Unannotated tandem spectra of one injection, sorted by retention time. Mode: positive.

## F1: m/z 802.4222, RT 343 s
97.065:3 118.014:3 168.065:7 242.102:59 380.245:9 408.238:84 408.291:5 426.249:79 588.303:5 656.365:7 681.873:4 684.358:100 758.445:4 802.422:46

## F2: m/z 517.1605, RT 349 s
173.012:12 191.023:12 219.018:10 241.111:11 261.028:9 265.111:31 283.122:100 301.132:12 307.121:18 325.133:7 385.152:9 427.163:27 445.173:36 471.154:40

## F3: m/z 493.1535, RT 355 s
158.997:28 170.997:22 177.008:23 189.007:34 201.007:18 219.018:48 271.122:34 289.133:18 298.975:57 316.985:73 349.153:23 411.100:18 429.110:55 447.122:100

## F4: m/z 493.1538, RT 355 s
158.996:26 165.091:19 177.007:26 189.007:22 219.018:29 256.964:19 271.121:23 289.133:28 298.974:58 316.985:50 349.153:24 367.162:20 429.109:43 447.120:100

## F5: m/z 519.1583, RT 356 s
158.997:19 177.007:13 201.007:9 219.018:15 253.024:8 298.974:42 316.985:100 332.979:54 334.995:57 337.679:13 350.991:24 357.104:8 501.147:41 519.157:31

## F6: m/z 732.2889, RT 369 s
184.074:7 214.050:31 249.124:9 270.075:18 288.086:59 337.681:13 337.740:7 343.344:7 372.192:17 382.177:12 390.201:13 400.186:100 428.181:52 610.304:7

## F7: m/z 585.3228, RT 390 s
82.935:3 165.088:40 177.088:23 195.099:100 207.099:60 241.141:4 253.140:5 271.151:7 283.151:42 301.160:7 337.673:8 337.711:5 345.018:4 360.301:4

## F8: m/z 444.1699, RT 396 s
349.169:4 377.164:20 395.175:4 403.141:9 421.153:100 439.164:35 444.168:7

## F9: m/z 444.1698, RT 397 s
222.896:3 300.677:4 377.163:18 395.175:4 403.143:9 421.153:100 439.163:38 444.171:8

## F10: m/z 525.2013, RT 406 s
86.097:4 104.107:84 105.111:20 184.073:100 185.077:23 265.111:7 385.154:12 403.164:14 507.363:20 525.202:41

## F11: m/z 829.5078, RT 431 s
71.926:3 85.029:4 333.204:6 335.257:4 519.293:27 551.285:11 671.044:3 793.382:3 801.869:3 829.506:100

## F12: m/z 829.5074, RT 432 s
114.931:2 170.176:2 249.725:3 333.204:6 394.959:3 483.015:3 519.292:26 551.283:11 600.805:3 621.342:3 717.417:4 829.507:100

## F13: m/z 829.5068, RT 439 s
62.943:1 184.074:6 218.005:1 333.202:7 449.305:2 456.537:2 519.292:21 551.282:10 731.429:2 766.105:2 790.994:2 812.302:2 829.506:100

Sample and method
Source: Microsorum musifolium
Mass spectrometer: Orbitrap Fusion
Material: leaf
Setting: botanical garden, adult live plants
Study: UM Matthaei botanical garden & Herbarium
